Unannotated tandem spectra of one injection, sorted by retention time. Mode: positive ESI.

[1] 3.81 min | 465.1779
peak_mz | relative abundance
:-: | :-:
331.124 | 43
387.170 | 633
409.094 | 312
433.127 | 999

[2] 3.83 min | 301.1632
peak_mz | relative abundance
:-: | :-:
123.094 | 62
133.133 | 52
149.136 | 57
161.160 | 59
169.054 | 82
177.204 | 67
183.124 | 78
197.042 | 52
201.131 | 59
209.101 | 57
213.116 | 102
227.278 | 58
229.154 | 56
231.212 | 65
240.203 | 447
241.212 | 230
255.188 | 233
257.307 | 63
259.129 | 52
273.173 | 102
283.219 | 999
284.300 | 528

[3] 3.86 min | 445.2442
peak_mz | relative abundance
:-: | :-:
180.980 | 44
183.155 | 62
211.052 | 73
237.165 | 46
255.260 | 54
271.189 | 182
313.220 | 133
325.288 | 53
327.255 | 80
333.349 | 55
357.249 | 43
363.371 | 50
371.292 | 59
385.315 | 191
387.233 | 133
399.260 | 135
401.474 | 69
409.429 | 238
427.285 | 999
428.361 | 429
429.203 | 509
436.910 | 73

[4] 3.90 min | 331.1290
peak_mz | relative abundance
:-: | :-:
83.120 | 78
174.932 | 702
180.966 | 61
226.988 | 90
231.011 | 375
275.028 | 999
313.168 | 141
314.128 | 44

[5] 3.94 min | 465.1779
peak_mz | relative abundance
:-: | :-:
331.118 | 45
387.160 | 644
409.089 | 390
433.116 | 999

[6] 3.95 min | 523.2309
peak_mz | relative abundance
:-: | :-:
463.208 | 98
465.207 | 999
504.610 | 117
505.391 | 149

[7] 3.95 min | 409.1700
peak_mz | relative abundance
:-: | :-:
117.010 | 12
175.015 | 9
313.119 | 33
321.027 | 12
331.129 | 208
377.090 | 199
409.174 | 999

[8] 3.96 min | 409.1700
peak_mz | relative abundance
:-: | :-:
331.142 | 662
377.092 | 999
391.260 | 82

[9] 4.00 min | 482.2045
peak_mz | relative abundance
:-: | :-:
423.169 | 56
464.426 | 138
465.172 | 999

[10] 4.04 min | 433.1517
peak_mz | relative abundance
:-: | :-:
321.052 | 198
347.131 | 45
377.126 | 999
387.229 | 168
388.235 | 342
415.311 | 60

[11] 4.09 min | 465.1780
peak_mz | relative abundance
:-: | :-:
331.179 | 45
387.238 | 638
409.154 | 329
433.219 | 999

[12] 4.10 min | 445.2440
peak_mz | relative abundance
:-: | :-:
139.061 | 99
209.048 | 70
225.269 | 81
238.932 | 82
265.134 | 92
307.169 | 75
311.181 | 103
313.195 | 97
341.184 | 107
357.272 | 76
363.193 | 105
384.220 | 126
385.239 | 189
387.213 | 125
391.424 | 151
399.252 | 173
401.268 | 152
404.960 | 81
409.284 | 306
427.187 | 999
428.286 | 394
429.198 | 848

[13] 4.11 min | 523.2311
peak_mz | relative abundance
:-: | :-:
463.291 | 51
465.218 | 999
485.110 | 50
504.526 | 81
505.393 | 126

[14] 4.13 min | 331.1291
peak_mz | relative abundance
:-: | :-:
83.050 | 95
174.959 | 720
180.991 | 83
227.053 | 88
231.056 | 413
275.090 | 999
313.212 | 55

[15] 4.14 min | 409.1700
peak_mz | relative abundance
:-: | :-:
117.010 | 9
175.015 | 6
275.067 | 7
313.119 | 24
321.028 | 8
331.129 | 152
377.090 | 152
391.107 | 6
409.174 | 999

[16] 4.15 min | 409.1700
peak_mz | relative abundance
:-: | :-:
331.112 | 652
377.083 | 999
391.208 | 46
409.175 | 363

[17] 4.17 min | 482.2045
peak_mz | relative abundance
:-: | :-:
464.341 | 168
465.251 | 999

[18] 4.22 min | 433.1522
peak_mz | relative abundance
:-: | :-:
320.996 | 177
347.078 | 42
377.077 | 999
387.182 | 254
388.182 | 303

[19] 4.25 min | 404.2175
peak_mz | relative abundance
:-: | :-:
97.080 | 54
115.044 | 68
136.957 | 47
227.046 | 50
274.293 | 41
327.198 | 69
330.253 | 67
341.259 | 177
344.129 | 78
359.183 | 147
369.094 | 296
386.317 | 326
387.245 | 999

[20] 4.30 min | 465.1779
peak_mz | relative abundance
:-: | :-:
331.178 | 42
387.211 | 625
409.162 | 313
433.193 | 999

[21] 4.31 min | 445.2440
peak_mz | relative abundance
:-: | :-:
192.164 | 101
225.138 | 143
249.166 | 238
268.201 | 89
283.254 | 124
313.087 | 99
343.270 | 124
344.949 | 140
357.295 | 165
370.045 | 113
383.213 | 229
385.036 | 337
389.181 | 101
391.342 | 158
399.390 | 108
409.274 | 376
410.148 | 201
425.372 | 116
427.402 | 999
428.402 | 338
429.119 | 386
436.717 | 109

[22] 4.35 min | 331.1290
peak_mz | relative abundance
:-: | :-:
83.050 | 90
101.025 | 44
175.004 | 711
180.978 | 74
227.079 | 78
231.091 | 414
275.121 | 999
313.233 | 51

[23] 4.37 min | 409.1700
peak_mz | relative abundance
:-: | :-:
331.133 | 656
377.100 | 999
391.211 | 131

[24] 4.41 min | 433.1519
peak_mz | relative abundance
:-: | :-:
321.068 | 260
347.122 | 70
377.117 | 999
387.234 | 216
388.233 | 229
433.156 | 82

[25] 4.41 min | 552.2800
peak_mz | relative abundance
:-: | :-:
98.133 | 45
110.069 | 43
249.229 | 43
271.200 | 41
331.130 | 139
335.709 | 42
377.082 | 67
387.192 | 467
404.223 | 48
409.117 | 115
433.153 | 578
465.178 | 999
484.086 | 47
552.287 | 105

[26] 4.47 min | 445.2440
peak_mz | relative abundance
:-: | :-:
123.056 | 110
160.163 | 93
181.182 | 103
184.993 | 112
217.255 | 110
221.095 | 133
237.109 | 108
283.177 | 118
315.141 | 92
341.113 | 144
346.020 | 83
349.246 | 181
357.115 | 290
385.280 | 94
387.212 | 208
389.126 | 160
391.453 | 89
401.322 | 134
409.210 | 498
427.388 | 900
428.284 | 265
429.181 | 999

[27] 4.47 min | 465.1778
peak_mz | relative abundance
:-: | :-:
331.110 | 42
387.140 | 671
409.059 | 206
433.119 | 999

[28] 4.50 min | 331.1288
peak_mz | relative abundance
:-: | :-:
83.063 | 86
175.024 | 724
180.989 | 73
227.050 | 95
231.066 | 412
275.106 | 999

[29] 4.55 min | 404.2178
peak_mz | relative abundance
:-: | :-:
99.051 | 43
123.156 | 54
157.057 | 49
327.128 | 45
329.188 | 42
330.136 | 67
341.181 | 87
344.254 | 46
345.236 | 56
349.038 | 45
351.178 | 41
359.263 | 75
368.388 | 60
369.198 | 121
385.427 | 81
386.344 | 276
387.183 | 999

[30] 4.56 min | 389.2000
peak_mz | relative abundance
:-: | :-:
175.015 | 64
176.019 | 47
177.020 | 42
277.071 | 69
332.133 | 293
333.135 | 999
389.198 | 150

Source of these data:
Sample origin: Homo sapiens
Acquired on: LTQ Velos ETD
Study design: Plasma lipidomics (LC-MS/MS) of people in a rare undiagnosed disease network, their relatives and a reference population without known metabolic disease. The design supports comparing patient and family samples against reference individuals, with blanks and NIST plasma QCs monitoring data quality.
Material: blood plasma
Clinical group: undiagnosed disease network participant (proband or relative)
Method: LC-MS/MS lipidomics positive mode
Dataset: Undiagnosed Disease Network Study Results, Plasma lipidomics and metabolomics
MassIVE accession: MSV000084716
